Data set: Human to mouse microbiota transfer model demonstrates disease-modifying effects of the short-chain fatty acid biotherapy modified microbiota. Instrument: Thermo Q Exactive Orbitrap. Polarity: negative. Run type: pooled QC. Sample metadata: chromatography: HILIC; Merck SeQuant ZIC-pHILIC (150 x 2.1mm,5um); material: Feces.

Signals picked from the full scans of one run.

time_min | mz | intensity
3.61 | 546.2823 | 1.2e5
3.61 | 87.0448 | 1.1e5
3.61 | 721.4823 | 1.1e5
3.62 | 393.2620 | 1.7e5
3.62 | 570.2823 | 1.5e5
3.62 | 709.6082 | 1.2e5
3.62 | 675.4850 | 1.2e5
3.64 | 808.5720 | 1.5e5
3.64 | 225.0248 | 1.5e5
3.64 | 719.4807 | 1.5e5
3.64 | 672.4697 | 1.3e5
3.65 | 834.5879 | 4.1e5
3.65 | 544.2673 | 3.2e5
3.65 | 780.5376 | 2.5e5
3.65 | 114.0557 | 2.2e5
3.65 | 269.1395 | 1.5e5
3.65 | 90.1724 | 1.0e5
3.67 | 185.1543 | 2.4e5
3.67 | 417.7678 | 1.8e5
3.68 | 125.0968 | 1.5e5
3.68 | 94.0674 | 1.4e5
3.68 | 769.5585 | 1.2e5
3.68 | 225.1500 | 7.1e4
3.70 | 764.5771 | 1.7e5
3.70 | 619.2874 | 1.6e5
3.70 | 327.1800 | 1.5e5
3.70 | 193.0502 | 1.4e5
3.70 | 143.0710 | 8.0e4
3.71 | 597.3036 | 3.1e5
3.71 | 94.2915 | 2.2e5
3.71 | 163.0614 | 1.4e5
3.71 | 395.2428 | 1.3e5
3.71 | 542.2515 | 1.1e5
3.71 | 165.0476 | 1.0e5
3.71 | 119.0346 | 9.1e4
3.71 | 179.0561 | 7.4e4
3.73 | 728.5226 | 1.6e5
3.73 | 886.5505 | 1.6e5
3.73 | 518.2513 | 1.3e5
3.73 | 126.9046 | 8.2e4
3.74 | 520.2670 | 2.5e5
3.74 | 385.2341 | 1.9e5
3.74 | 250.1436 | 1.4e5
3.74 | 211.1337 | 1.4e5
3.74 | 96.9770 | 8.0e4
3.76 | 233.1542 | 1.7e5
3.76 | 165.0551 | 1.2e5
3.77 | 99.0813 | 3.3e5
3.77 | 206.1627 | 2.9e5
3.77 | 388.1551 | 1.2e5
3.79 | 253.1441 | 2.2e5
3.79 | 94.2915 | 2.0e5
3.79 | 660.4930 | 1.2e5
3.79 | 675.4852 | 1.2e5
3.80 | 307.2641 | 1.4e5
3.80 | 92.7277 | 5.8e4
3.82 | 268.0825 | 1.9e5
3.82 | 254.1031 | 1.8e5
3.82 | 115.0397 | 1.1e5
3.82 | 510.2901 | 9.7e4
3.82 | 331.2641 | 9.3e4
3.83 | 672.4684 | 1.2e5
3.83 | 91.2854 | 1.0e5
3.83 | 91.3997 | 6.5e4
3.85 | 571.2870 | 1.9e5
3.85 | 1009.7440 | 1.5e5
3.85 | 641.5131 | 1.0e5
3.85 | 173.1179 | 1.0e5
3.86 | 403.7521 | 1.4e5
3.86 | 235.1701 | 1.4e5
3.86 | 405.7660 | 1.3e5
3.86 | 163.0616 | 1.3e5
3.86 | 87.6181 | 1.2e5
3.86 | 848.6841 | 1.0e5
3.86 | 113.0241 | 7.9e4
3.86 | 131.0350 | 7.2e4
3.88 | 985.7436 | 1.3e5
3.88 | 501.2824 | 7.7e4
3.89 | 90.0610 | 1.5e5
3.89 | 656.5156 | 1.3e5
3.89 | 566.5495 | 1.1e5
3.89 | 391.7524 | 1.0e5
3.89 | 284.2095 | 7.7e4
3.89 | 268.2361 | 7.1e4
3.91 | 313.1187 | 1.2e5
3.91 | 667.5388 | 1.1e5
3.91 | 516.3300 | 9.8e4
3.91 | 729.5283 | 9.6e4
3.91 | 510.2913 | 9.5e4
3.91 | 721.4820 | 9.1e4
3.91 | 299.2588 | 8.9e4
3.91 | 779.5786 | 8.0e4
3.92 | 834.6002 | 3.2e5
3.92 | 580.3243 | 1.5e5
3.92 | 473.2814 | 1.4e5
3.92 | 585.3592 | 1.1e5
3.92 | 94.4028 | 1.1e5
3.92 | 125.0241 | 9.8e4
3.92 | 675.4857 | 9.4e4
3.92 | 86.0618 | 7.9e4
